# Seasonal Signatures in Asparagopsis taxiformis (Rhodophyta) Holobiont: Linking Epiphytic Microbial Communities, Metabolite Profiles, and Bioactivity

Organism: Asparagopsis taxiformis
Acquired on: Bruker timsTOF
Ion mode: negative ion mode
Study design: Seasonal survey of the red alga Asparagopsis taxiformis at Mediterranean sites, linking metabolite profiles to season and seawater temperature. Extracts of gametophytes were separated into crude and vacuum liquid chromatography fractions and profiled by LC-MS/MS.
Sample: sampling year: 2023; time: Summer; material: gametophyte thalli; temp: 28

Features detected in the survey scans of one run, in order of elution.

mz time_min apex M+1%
262.9214 6.83 3.1e3 -
692.5683 6.83 3.0e3 -
591.0482 6.83 2.7e3 -
694.5680 6.83 2.4e3 -
246.9256 6.83 1.2e3 -
644.5698 6.85 4.1e3 -
638.5758 6.85 4.1e3 -
594.9637 6.85 4.0e3 -
269.2124 6.85 2.8e3 -
606.6621 6.85 2.7e3 -
608.6594 6.85 2.7e3 -
466.6481 6.85 2.5e3 -
1072.1771 6.85 2.1e3 -
464.6507 6.85 1.3e3 -
528.7340 6.87 5.7e3 -
530.7318 6.87 1.3e3 -
594.6553 6.89 2.9e3 -
842.3477 6.89 2.7e3 -
334.7260 6.89 2.6e3 -
400.7490 6.89 2.2e3 -
260.8417 6.91 5.8e3 -
724.4483 6.91 3.6e3 -
726.4470 6.91 3.3e3 -
372.7543 6.91 3.1e3 -
402.7472 6.91 2.9e3 -
332.7278 6.91 2.5e3 -
374.7516 6.91 2.3e3 -
772.4359 6.91 2.2e3 -
320.8233 6.91 2.1e3 -
728.4439 6.91 1.9e3 -
654.4929 6.91 1.8e3 -
421.1045 6.94 5.8e3 -
286.8390 6.94 4.9e3 -
748.8024 6.94 4.7e3 -
501.0304 6.94 4.6e3 -
582.9549 6.94 4.3e3 -
503.0290 6.94 4.2e3 -
286.7347 6.94 2.3e3 -
284.7348 6.94 2.3e3 -
309.1747 6.96 4.8e3 -
740.8091 6.96 4.1e3 -
293.2126 6.96 3.3e3 -
494.6329 6.96 2.7e3 -
496.6303 6.96 2.0e3 -
598.6032 6.99 5.3e3 -
378.7472 6.99 5.0e3 -
305.2158 6.99 4.2e3 -
297.2436 6.99 3.5e3 -
240.7520 6.99 3.4e3 -
316.8488 6.99 3.2e3 -
602.5988 6.99 2.7e3 -
596.6050 6.99 2.6e3 -
244.8281 6.99 1.3e3 -
562.5828 7.01 5.6e3 -
564.5809 7.01 3.1e3 -
558.5872 7.01 3.0e3 -
762.4409 7.04 3.5e3 -
708.5166 7.04 1.8e3 -
317.2127 7.04 1.5e3 -
712.5143 7.05 5.0e3 -
672.5020 7.05 4.8e3 -
710.5158 7.05 4.3e3 -
714.5115 7.05 4.3e3 -
718.4885 7.05 3.6e3 -
760.4444 7.05 3.2e3 -
716.4946 7.05 3.0e3 -
720.4862 7.05 2.8e3 -
722.4819 7.05 2.2e3 -
482.6573 7.05 2.2e3 -
208.9085 7.05 1.7e3 -
726.4297 7.05 1.4e3 -
668.5054 7.07 5.5e3 -
353.2011 7.07 4.0e3 -
480.6585 7.07 3.1e3 -
478.6604 7.07 2.4e3 -
287.2233 7.07 1.5e3 -
274.1816 7.09 1.7e3 -
184.8642 7.09 1.5e3 -
178.8444 7.11 1.8e3 -
840.3585 7.13 5.8e3 -
848.3490 7.13 5.2e3 -
838.3599 7.13 2.5e3 -
386.7515 7.13 2.4e3 -
494.5924 7.13 2.4e3 -
346.7564 7.13 2.2e3 -
492.5943 7.13 2.2e3 -
714.4309 7.16 5.2e3 -
570.5452 7.16 4.9e3 -
802.3383 7.19 5.2e3 -
822.4129 7.19 4.4e3 -
698.5051 7.19 3.6e3 -
117.9288 7.19 2.5e3 -
824.4111 7.19 2.4e3 -
467.1071 7.19 2.1e3 -
820.4165 7.22 4.0e3 -
818.4200 7.22 2.7e3 -
100.9859 7.22 1.5e3 -
319.2304 7.24 2.1e3 -
295.2285 7.26 3.7e3 -
357.1348 7.26 1.9e3 -
244.9065 7.26 1.4e3 -
335.2236 7.28 4.3e3 -
520.6528 7.28 3.0e3 -
716.5456 7.28 2.8e3 -
718.5434 7.28 2.4e3 -
714.5482 7.28 2.3e3 -
714.9287 7.28 2.3e3 -
816.4219 7.28 1.4e3 -
140.9784 7.30 1.8e3 -
379.1898 7.30 1.8e3 -
630.9107 7.32 3.6e3 -
822.7162 7.32 2.0e3 -
824.7149 7.32 1.8e3 -
628.9126 7.34 3.6e3 -
299.2601 7.34 1.8e3 -
222.9153 7.34 1.6e3 -
653.3022 7.45 4.9e3 39
445.1233 7.46 3.6e3 -
184.8640 7.46 1.8e3 -
469.1228 7.48 3.1e3 -
337.2061 7.48 2.2e3 -
606.9989 7.50 2.8e3 -
447.1404 7.50 2.5e3 -
688.9226 7.52 1.3e3 -
208.9083 7.52 1.3e3 -
796.4542 7.53 3.5e3 -
538.6640 7.53 3.4e3 -
634.6036 7.53 3.1e3 -
794.4559 7.53 2.9e3 -
536.6662 7.53 2.5e3 -
798.4532 7.53 2.4e3 -
540.6617 7.53 2.1e3 -
792.4577 7.53 1.8e3 -
636.6025 7.53 1.6e3 -
244.9062 7.53 1.4e3 -
922.2648 7.55 3.7e3 -
924.2631 7.55 3.6e3 -
632.6062 7.55 3.0e3 -
920.2672 7.55 2.6e3 -
494.6737 7.55 2.5e3 -
162.8414 7.55 1.8e3 -
630.6075 7.55 1.6e3 -
754.8091 7.59 3.7e3 -
482.7795 7.59 2.5e3 -
756.8076 7.61 3.8e3 -
758.8061 7.61 1.7e3 -
888.3405 7.62 5.8e3 -
886.3424 7.62 3.0e3 -
894.3372 7.62 2.8e3 -
337.2395 7.62 2.2e3 -
752.8112 7.62 1.3e3 -
275.2019 7.64 2.3e3 -
658.6569 7.66 1.5e3 -
632.8513 7.68 3.4e3 -
634.8497 7.68 2.2e3 -
630.8531 7.68 1.8e3 -
140.9782 7.68 1.6e3 -
660.6565 7.68 1.6e3 -
460.6715 7.69 1.8e3 -
462.6694 7.69 1.6e3 -
345.0002 7.71 3.2e3 -
172.9108 7.71 1.2e3 -
312.8224 7.73 1.2e3 -
289.0102 7.81 4.6e3 -
263.1655 7.83 2.9e3 -
184.8638 7.86 1.6e3 -
134.8948 7.88 1.2e3 -
592.6658 7.92 5.0e3 -
590.6678 7.92 4.8e3 -
594.6643 7.92 2.5e3 -
588.6698 7.92 2.5e3 -
172.9106 7.94 4.0e3 -
596.5849 7.94 3.4e3 -
598.5830 7.94 3.4e3 -
594.5858 7.94 1.4e3 -
678.4918 7.94 1.2e3 -
186.9265 7.96 3.8e3 -
600.5805 7.96 2.2e3 -
676.4923 7.96 1.7e3 -
574.6005 8.01 3.4e3 -
576.5986 8.01 3.0e3 -
366.1661 8.01 2.1e3 -
462.6688 8.01 1.2e3 -
682.5040 8.03 5.6e3 -
158.8453 8.03 5.6e3 -
162.8410 8.03 5.5e3 -
557.4977 8.03 4.7e3 -
688.4978 8.03 4.1e3 -
267.1953 8.03 3.4e3 -
560.6026 8.03 3.2e3 -
284.7420 8.03 3.1e3 -
288.7384 8.03 2.7e3 -
558.6043 8.03 2.3e3 -
242.7500 8.03 2.3e3 -
720.4379 8.03 2.1e3 -
722.4369 8.03 1.7e3 -
367.1633 8.03 1.2e3 -
286.7400 8.06 5.6e3 -
236.7562 8.06 2.5e3 -
488.3179 8.08 3.8e3 -
